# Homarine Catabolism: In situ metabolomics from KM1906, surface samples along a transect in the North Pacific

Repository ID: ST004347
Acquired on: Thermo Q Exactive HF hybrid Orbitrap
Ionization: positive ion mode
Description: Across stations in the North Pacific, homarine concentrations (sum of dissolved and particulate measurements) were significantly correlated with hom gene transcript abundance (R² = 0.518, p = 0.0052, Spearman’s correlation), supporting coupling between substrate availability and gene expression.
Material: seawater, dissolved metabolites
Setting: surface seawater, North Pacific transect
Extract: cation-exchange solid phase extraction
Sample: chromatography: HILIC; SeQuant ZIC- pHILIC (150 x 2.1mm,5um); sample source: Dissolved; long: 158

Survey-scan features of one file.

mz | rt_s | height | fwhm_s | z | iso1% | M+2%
96.081 | 564 | 1.5e5 | 29 | - | - | -
292.036 | 564 | 1.2e5 | 32 | - | - | -
98.072 | 565 | 1.6e5 | 278 | - | - | -
61.040 | 567 | 2.1e5 | 29 | - | - | -
119.069 | 567 | 1.6e5 | 111 | - | - | -
140.959 | 567 | 9.0e4 | 49 | - | - | -
115.123 | 569 | 1.4e5 | 18 | - | - | -
128.954 | 570 | 2.0e5 | 5 | - | - | -
111.092 | 570 | 1.9e5 | 4 | - | - | -
189.950 | 571 | 1.7e5 | 17 | - | - | -
139.018 | 573 | 2.4e5 | 68 | - | - | -
191.948 | 573 | 1.4e5 | 17 | - | - | -
132.102 | 574 | 6.9e5 | 19 | 1 | 7 | -
143.082 | 574 | 2.0e5 | 17 | - | - | -
96.081 | 574 | 1.4e5 | 121 | - | - | -
86.061 | 576 | 2.5e5 | 33 | - | - | -
111.092 | 577 | 2.0e5 | 7 | - | - | -
95.050 | 577 | 1.0e5 | 182 | - | - | -
72.082 | 579 | 2.6e5 | 56 | - | - | -
89.035 | 580 | 1.6e5 | 15 | - | - | -
115.123 | 582 | 1.5e5 | 71 | - | - | -
125.071 | 583 | 1.4e5 | 83 | - | - | -
111.092 | 584 | 2.0e5 | 64 | - | - | -
97.992 | 589 | 1.6e5 | 36 | - | - | -
135.048 | 590 | 4.9e6 | 17 | 1 | 6 | 5
169.072 | 590 | 7.4e5 | 17 | 1 | 6 | 5
191.054 | 590 | 2.9e5 | 16 | 1 | 7 | 7
162.113 | 590 | 1.0e5 | 18 | - | - | -
61.040 | 591 | 1.9e5 | 20 | - | - | -
97.992 | 595 | 1.7e5 | 15 | - | - | -
338.342 | 596 | 8.2e5 | 558 | 1 | 24 | 4
336.326 | 596 | 1.7e5 | 4 | - | - | -
277.199 | 596 | 1.7e5 | 525 | - | - | -
274.274 | 596 | 1.2e5 | 4 | - | - | -
256.264 | 596 | 8.9e4 | 5 | - | - | -
230.248 | 596 | 8.6e4 | 4 | - | - | -
161.096 | 596 | 8.3e4 | 6 | - | - | -
129.066 | 598 | 9.0e5 | 17 | 1 | 6 | -
236.150 | 602 | 2.6e5 | 16 | 1 | 11 | -
75.056 | 604 | 1.9e5 | 164 | - | - | -
275.992 | 608 | 2.3e5 | 17 | - | - | -
86.061 | 609 | 2.2e5 | 92 | - | - | -
105.074 | 613 | 1.3e5 | 59 | - | - | -
61.040 | 614 | 1.9e5 | 19 | - | - | -
204.054 | 617 | 1.2e5 | 74 | - | - | -
90.056 | 622 | 1.2e5 | 16 | - | - | -
97.992 | 623 | 2.0e5 | 24 | - | - | -
139.123 | 624 | 1.4e5 | 45 | - | - | -
120.066 | 624 | 1.2e5 | 16 | - | - | -
75.056 | 632 | 1.9e5 | 23 | - | - | -
62.983 | 635 | 2.5e5 | 74 | - | - | -
125.071 | 645 | 1.1e5 | 12 | - | - | -
174.011 | 646 | 3.4e5 | 17 | - | - | -
111.092 | 646 | 1.7e5 | 10 | 1 | 10 | -
115.123 | 646 | 1.2e5 | 128 | - | - | -
130.047 | 648 | 7.1e5 | 18 | 1 | 3 | 6
100.076 | 649 | 1.6e5 | 14 | - | - | -
152.029 | 650 | 3.1e5 | 17 | - | - | -
111.069 | 653 | 2.4e5 | 20 | 1 | 6 | -
157.074 | 654 | 8.4e5 | 21 | 1 | 8 | -
367.094 | 654 | 1.8e5 | 280 | - | - | -
179.074 | 654 | 1.1e5 | 14 | - | - | -
156.077 | 655 | 1.1e5 | 24 | - | - | -
90.056 | 656 | 2.5e5 | 19 | - | - | -
93.074 | 659 | 2.0e6 | 19 | - | - | -
137.038 | 659 | 1.4e5 | 19 | - | - | -
100.076 | 661 | 1.7e5 | 9 | - | - | -
112.062 | 661 | 9.0e4 | 17 | - | - | -
132.077 | 662 | 4.0e5 | 17 | - | - | -
111.092 | 662 | 1.6e5 | 25 | - | - | -
294.952 | 667 | 1.1e5 | 123 | - | - | -
62.983 | 668 | 2.7e5 | 64 | - | - | -
356.881 | 671 | 1.1e5 | 169 | - | - | -
218.937 | 672 | 1.3e5 | 173 | - | - | -
61.040 | 674 | 2.1e5 | 58 | - | - | -
97.992 | 677 | 2.4e5 | 52 | - | - | -
61.040 | 680 | 2.3e5 | 36 | - | - | -
111.092 | 680 | 1.5e5 | 8 | - | - | -
130.050 | 680 | 8.8e4 | 21 | - | - | -
147.077 | 681 | 1.4e5 | 19 | - | - | -
62.061 | 682 | 8.6e5 | 522 | - | - | -
64.017 | 686 | 3.5e5 | 261 | - | - | -
75.056 | 686 | 2.2e5 | 52 | - | - | -
309.041 | 686 | 1.4e5 | 512 | - | - | -
474.998 | 687 | 1.3e5 | 17 | - | - | -
453.015 | 689 | 3.3e5 | 17 | 1 | 18 | 7
375.038 | 690 | 9.2e5 | 16 | 1 | 11 | -
431.033 | 690 | 4.1e5 | 16 | - | - | -
111.092 | 690 | 1.4e5 | 15 | - | - | -
432.031 | 690 | 8.0e4 | 16 | - | - | -
141.047 | 691 | 1.4e5 | 20 | - | - | -
352.059 | 691 | 9.5e4 | 15 | - | - | -
353.056 | 691 | 3.0e6 | 16 | 1 | 11 | 2
397.020 | 691 | 3.1e5 | 16 | 1 | 12 | -
100.076 | 694 | 1.8e5 | 19 | - | - | -
103.051 | 694 | 1.1e5 | 16 | - | - | -
112.062 | 695 | 1.5e5 | 16 | - | - | -
97.992 | 697 | 2.5e5 | 19 | - | - | -
72.082 | 697 | 2.3e5 | 145 | - | - | -
90.056 | 698 | 4.7e5 | 17 | 1 | 4 | -
100.076 | 705 | 1.8e5 | 36 | - | - | -
100.113 | 705 | 1.8e5 | 66 | - | - | -
106.050 | 707 | 1.4e5 | 21 | - | - | -
365.106 | 709 | 1.3e5 | 112 | - | - | -
76.040 | 710 | 3.7e5 | 16 | - | - | -
97.992 | 712 | 2.7e5 | 15 | - | - | -
61.040 | 718 | 2.2e5 | 6 | - | - | -
97.992 | 719 | 2.8e5 | 49 | - | - | -
148.061 | 720 | 1.6e5 | 15 | - | - | -
278.903 | 723 | 2.3e5 | 170 | - | - | -
125.071 | 726 | 1.0e5 | 4 | - | - | -
98.072 | 728 | 1.5e5 | 18 | - | - | -
168.946 | 729 | 8.4e4 | 38 | - | - | -
300.885 | 729 | 8.4e4 | 55 | - | - | -
128.954 | 733 | 1.0e6 | 169 | 1 | 2 | -
144.928 | 737 | 8.3e4 | 146 | - | - | -
202.922 | 737 | 7.9e4 | 33 | - | - | -
75.056 | 741 | 2.3e5 | 42 | - | - | -
399.128 | 744 | 2.3e5 | 19 | - | - | -
100.076 | 744 | 1.8e5 | 20 | - | - | -
483.111 | 744 | 7.9e4 | 18 | - | - | -
434.138 | 744 | 7.7e4 | 18 | - | - | -
61.040 | 746 | 2.2e5 | 49 | - | - | -
60.065 | 747 | 1.5e5 | 416 | - | - | -
377.146 | 748 | 4.4e6 | 15 | 1 | 1 | 2
372.191 | 748 | 1.9e6 | 15 | 1 | 1 | -
731.303 | 748 | 1.9e5 | 11 | - | - | -
461.129 | 748 | 1.6e5 | 19 | - | - | -
376.143 | 749 | 5.8e5 | 16 | - | - | -
371.187 | 749 | 2.5e5 | 15 | - | - | -
521.180 | 749 | 1.6e5 | 11 | - | - | -
393.120 | 749 | 1.4e5 | 14 | - | - | -
167.023 | 753 | 3.4e5 | 15 | 1 | 6 | -
571.152 | 753 | 7.6e4 | 12 | - | - | -
125.071 | 753 | 1.1e5 | 440 | - | - | -
549.170 | 754 | 8.4e4 | 10 | - | - | -
189.005 | 755 | 2.1e5 | 17 | - | - | -
75.056 | 756 | 2.1e5 | 10 | - | - | -
119.069 | 757 | 1.8e5 | 193 | - | - | -
173.031 | 759 | 4.1e5 | 14 | 1 | 4 | 6
127.025 | 759 | 1.3e5 | 14 | - | - | -
216.995 | 760 | 3.0e5 | 14 | - | - | -
195.013 | 760 | 1.4e5 | 15 | - | - | -
238.977 | 760 | 1.0e5 | 12 | - | - | -
100.076 | 761 | 1.8e5 | 9 | - | - | -
75.056 | 762 | 2.3e5 | 8 | - | - | -
139.123 | 765 | 1.2e5 | 54 | - | - | -
100.076 | 768 | 1.6e5 | 5 | - | - | -
97.992 | 770 | 2.7e5 | 11 | - | - | -
111.092 | 770 | 1.6e5 | 34 | 1 | 10 | -
356.881 | 770 | 7.7e4 | 50 | - | - | -
278.903 | 771 | 1.8e5 | 69 | - | - | -
234.918 | 771 | 8.6e4 | 68 | - | - | -
300.885 | 771 | 8.4e4 | 66 | - | - | -
218.937 | 772 | 1.2e5 | 69 | - | - | -
140.959 | 773 | 7.8e4 | 70 | - | - | -
62.983 | 775 | 3.3e5 | 104 | - | - | -
168.946 | 775 | 1.0e5 | 67 | - | - | -
144.928 | 775 | 9.5e4 | 72 | - | - | -
474.894 | 775 | 8.8e4 | 82 | - | - | -
202.922 | 780 | 9.8e4 | 71 | - | - | -
115.123 | 781 | 1.0e5 | 311 | - | - | -
75.056 | 782 | 2.4e5 | 38 | - | - | -
98.072 | 783 | 1.7e5 | 39 | - | - | -
162.929 | 783 | 9.6e4 | 79 | - | - | -
112.062 | 789 | 1.2e5 | 18 | - | - | -
61.040 | 790 | 2.6e5 | 23 | - | - | -
128.954 | 792 | 1.2e6 | 78 | - | - | -
100.076 | 793 | 1.9e5 | 31 | - | - | -
98.072 | 794 | 1.7e5 | 21 | - | - | -
111.092 | 799 | 1.5e5 | 43 | - | - | -
75.100 | 804 | 1.4e5 | 35 | - | - | -
84.064 | 805 | 1.1e5 | 46 | - | - | -
75.056 | 809 | 2.6e5 | 19 | - | - | -
98.072 | 809 | 1.7e5 | 46 | - | - | -
61.040 | 813 | 2.8e5 | 18 | - | - | -
400.888 | 816 | 2.3e5 | 72 | 1 | 24 | -
322.910 | 816 | 8.5e4 | 69 | - | - | -
111.092 | 819 | 1.4e5 | 18 | - | - | -
61.040 | 820 | 2.4e5 | 14 | - | - | -
396.917 | 822 | 1.6e5 | 95 | 1 | 25 | -
391.961 | 824 | 9.1e4 | 111 | - | - | -
100.076 | 828 | 1.8e5 | 51 | - | - | -
61.040 | 830 | 2.6e5 | 4 | - | - | -
246.965 | 834 | 4.6e5 | 18 | 1 | 7 | -
268.947 | 834 | 1.1e5 | 21 | - | - | -
287.992 | 835 | 2.9e5 | 19 | 1 | 10 | -
61.040 | 835 | 2.9e5 | 27 | - | - | -
75.056 | 835 | 2.5e5 | 25 | - | - | -
470.941 | 836 | 1.4e5 | 13 | 1 | 15 | -
119.069 | 843 | 1.9e5 | 23 | - | - | -
64.017 | 846 | 2.1e5 | 31 | - | - | -
164.921 | 855 | 3.7e5 | 12 | - | - | -
72.082 | 860 | 2.5e5 | 36 | - | - | -
212.074 | 860 | 1.5e5 | 25 | 1 | 10 | -
112.062 | 860 | 3.2e5 | 8 | - | - | -
92.037 | 860 | 2.8e5 | 27 | - | - | -
100.076 | 860 | 2.5e5 | 31 | 1 | 7 | -
119.069 | 860 | 2.3e5 | 18 | - | - | -
98.072 | 860 | 1.9e5 | 48 | - | - | -
97.040 | 860 | 9.6e4 | 17 | - | - | -
96.056 | 860 | 9.0e4 | 11 | - | - | -
96.045 | 860 | 9.0e4 | 15 | - | - | -
120.056 | 860 | 7.6e4 | 9 | - | - | -
75.100 | 862 | 1.5e5 | 87 | - | - | -
75.056 | 866 | 2.7e5 | 25 | - | - | -
84.064 | 867 | 8.7e4 | 50 | - | - | -
248.022 | 868 | 2.0e5 | 13 | - | - | -
133.028 | 869 | 3.8e5 | 14 | - | - | -
252.977 | 869 | 2.2e5 | 18 | - | - | -
482.966 | 869 | 9.3e4 | 13 | - | - | -
367.971 | 869 | 9.2e4 | 14 | - | - | -
597.960 | 869 | 9.0e4 | 13 | - | - | -
137.983 | 870 | 2.9e5 | 20 | - | - | -
372.927 | 870 | 7.8e4 | 17 | - | - | -
95.050 | 871 | 2.2e5 | 142 | - | - | -
61.040 | 872 | 3.1e5 | 24 | - | - | -
257.933 | 874 | 1.7e5 | 22 | - | - | -
262.888 | 875 | 4.4e5 | 11 | - | - | -
183.965 | 875 | 1.6e5 | 28 | - | - | -
220.916 | 875 | 1.2e5 | 26 | - | - | -
382.838 | 875 | 1.1e5 | 8 | - | - | -
260.002 | 875 | 9.1e4 | 29 | - | - | -
142.939 | 875 | 6.3e5 | 28 | - | - | -
75.056 | 875 | 2.7e5 | 4 | - | - | -
284.870 | 875 | 8.4e4 | 7 | - | - | -
164.921 | 877 | 4.0e5 | 11 | - | - | -
111.092 | 882 | 1.3e5 | 289 | - | - | -
75.056 | 883 | 2.8e5 | 34 | - | - | -
234.077 | 883 | 8.8e4 | 66 | - | - | -
100.076 | 886 | 1.8e5 | 4 | - | - | -
64.017 | 887 | 2.2e5 | 194 | - | - | -
97.992 | 888 | 2.9e5 | 58 | - | - | -
95.050 | 888 | 1.9e5 | 16 | - | - | -
272.970 | 891 | 1.3e5 | 191 | - | - | -
61.040 | 893 | 3.1e5 | 9 | - | - | -
61.040 | 895 | 2.9e5 | 5 | - | - | -
61.040 | 901 | 3.1e5 | 8 | - | - | -
124.087 | 905 | 2.4e5 | 73 | - | - | -
92.037 | 914 | 2.6e5 | 67 | - | - | -
97.992 | 926 | 2.5e5 | 17 | - | - | -
75.056 | 937 | 2.8e5 | 28 | - | - | -
61.040 | 938 | 3.2e5 | 24 | - | - | -
61.040 | 941 | 3.1e5 | 6 | - | - | -
474.894 | 941 | 1.0e5 | 183 | - | - | -
96.056 | 941 | 8.3e4 | 9 | - | - | -
100.076 | 942 | 2.3e5 | 130 | 1 | 10 | -
112.062 | 942 | 2.3e5 | 12 | - | - | -
75.100 | 945 | 1.3e5 | 38 | - | - | -
400.888 | 954 | 2.3e5 | 184 | - | - | -
92.037 | 959 | 2.4e5 | 39 | - | - | -
396.917 | 960 | 1.9e5 | 184 | - | - | -
100.113 | 965 | 9.7e4 | 406 | - | - | -
61.040 | 970 | 3.5e5 | 46 | - | - | -
391.961 | 978 | 1.5e5 | 180 | 1 | 24 | -
95.050 | 984 | 2.8e5 | 129 | - | - | -
112.062 | 985 | 1.9e5 | 14 | - | - | -
124.087 | 987 | 2.4e5 | 30 | - | - | -
84.064 | 987 | 8.7e4 | 316 | - | - | -
97.992 | 990 | 2.7e5 | 54 | - | - | -
119.069 | 994 | 2.3e5 | 35 | - | - | -
322.910 | 997 | 1.0e5 | 183 | - | - | -
92.037 | 999 | 2.3e5 | 25 | - | - | -
97.992 | 1001 | 2.8e5 | 11 | - | - | -
97.992 | 1020 | 2.9e5 | 48 | - | - | -
124.087 | 1027 | 2.2e5 | 58 | - | - | -
278.903 | 1029 | 9.0e4 | 186 | - | - | -
92.037 | 1039 | 2.1e5 | 31 | - | - | -
144.928 | 1045 | 8.9e4 | 95 | - | - | -
202.922 | 1047 | 1.1e5 | 90 | - | - | -
112.062 | 1047 | 9.9e4 | 21 | - | - | -
100.076 | 1048 | 1.9e5 | 33 | 1 | 8 | -
128.954 | 1051 | 1.2e6 | 188 | 1 | 2 | -
168.946 | 1052 | 8.6e4 | 86 | - | - | -
162.929 | 1054 | 1.1e5 | 188 | - | - | -
62.983 | 1055 | 3.7e5 | 189 | - | - | -
75.100 | 1056 | 1.3e5 | 114 | - | - | -
95.050 | 1060 | 2.8e5 | 37 | - | - | -
119.069 | 1061 | 2.2e5 | 48 | - | - | -
97.992 | 1062 | 3.0e5 | 25 | - | - | -
284.870 | 1067 | 9.2e5 | 21 | - | - | -
306.852 | 1068 | 2.5e5 | 23 | - | - | -
325.897 | 1068 | 2.5e5 | 21 | - | - | -
335.910 | 1068 | 1.4e5 | 17 | - | - | -
340.866 | 1068 | 1.1e5 | 21 | - | - | -
362.848 | 1068 | 7.9e4 | 23 | - | - | -
279.915 | 1069 | 4.2e5 | 19 | - | - | -
303.915 | 1069 | 1.3e5 | 17 | - | - | -
347.879 | 1069 | 8.1e4 | 23 | - | - | -
568.734 | 1069 | 8.0e4 | 16 | - | - | -
257.933 | 1070 | 6.1e6 | 14 | - | - | -
119.069 | 1070 | 2.1e5 | 26 | - | - | -
307.946 | 1070 | 1.2e5 | 20 | - | - | -
776.740 | 1070 | 8.1e4 | 9 | - | - | -
262.888 | 1071 | 2.0e6 | 19 | - | - | -
274.959 | 1071 | 7.7e5 | 14 | - | - | -
519.814 | 1071 | 5.1e5 | 11 | - | - | -
95.050 | 1071 | 2.9e5 | 8 | - | - | -
524.770 | 1071 | 2.5e5 | 14 | - | - | -
98.072 | 1071 | 1.8e5 | 181 | - | - | -
541.796 | 1071 | 1.3e5 | 13 | - | - | -
259.937 | 1071 | 1.1e5 | 13 | - | - | -
514.859 | 1072 | 7.0e5 | 11 | - | - | -
546.752 | 1072 | 1.9e5 | 15 | - | - | -
360.907 | 1072 | 1.6e5 | 18 | - | - | -
497.832 | 1072 | 1.1e5 | 9 | - | - | -
536.841 | 1072 | 1.1e5 | 11 | - | - | -
502.786 | 1072 | 7.8e4 | 12 | - | - | -
61.040 | 1075 | 4.1e5 | 130 | - | - | -
328.834 | 1078 | 8.8e4 | 24 | - | - | -
100.076 | 1079 | 1.9e5 | 93 | - | - | -
98.072 | 1086 | 1.6e5 | 38 | - | - | -
124.087 | 1090 | 2.1e5 | 102 | - | - | -
95.050 | 1091 | 3.2e5 | 32 | - | - | -
391.961 | 1094 | 7.9e4 | 170 | - | - | -
359.882 | 1099 | 8.3e4 | 12 | - | - | -
364.837 | 1101 | 1.6e5 | 11 | - | - | -
337.899 | 1102 | 4.0e5 | 12 | - | - | -
342.855 | 1102 | 1.8e5 | 12 | - | - | -
354.926 | 1102 | 1.1e5 | 13 | - | - | -
119.069 | 1115 | 2.1e5 | 42 | - | - | -
61.040 | 1127 | 3.7e5 | 8 | - | - | -
61.040 | 1131 | 3.6e5 | 12 | - | - | -
113.108 | 1144 | 2.8e5 | 209 | - | - | -
119.069 | 1157 | 2.3e5 | 22 | 1 | 5 | -
97.992 | 1159 | 3.2e5 | 82 | - | - | -
119.069 | 1163 | 2.1e5 | 18 | - | - | -
100.076 | 1182 | 2.0e5 | 22 | - | - | -
100.076 | 1190 | 1.8e5 | 6 | - | - | -
100.076 | 1195 | 1.8e5 | 5 | - | - | -
112.062 | 1209 | 1.2e5 | 18 | - | - | -
75.056 | 1211 | 3.5e5 | 380 | - | - | -
100.076 | 1211 | 2.2e5 | 15 | 1 | 6 | -
60.045 | 1211 | 1.7e5 | 302 | - | - | -
75.100 | 1212 | 1.3e5 | 171 | - | - | -
100.076 | 1216 | 2.0e5 | 29 | - | - | -
119.069 | 1217 | 2.4e5 | 42 | - | - | -
119.069 | 1221 | 2.6e5 | 15 | - | - | -
112.062 | 1246 | 1.9e5 | 7 | - | - | -
119.069 | 1247 | 2.9e5 | 22 | 1 | 5 | -
100.076 | 1247 | 2.3e5 | 26 | - | - | -
112.062 | 1250 | 1.2e5 | 19 | - | - | -
60.045 | 1259 | 1.8e5 | 36 | - | - | -
97.992 | 1261 | 3.7e5 | 135 | - | - | -
119.069 | 1270 | 2.6e5 | 24 | - | - | -
61.040 | 1272 | 5.1e5 | 179 | - | - | -
100.076 | 1276 | 2.0e5 | 11 | - | - | -
100.076 | 1282 | 2.0e5 | 5 | - | - | -
100.076 | 1312 | 2.0e5 | 36 | - | - | -
113.108 | 1313 | 2.2e5 | 9 | - | - | -
62.061 | 1316 | 2.6e5 | 8 | - | - | -
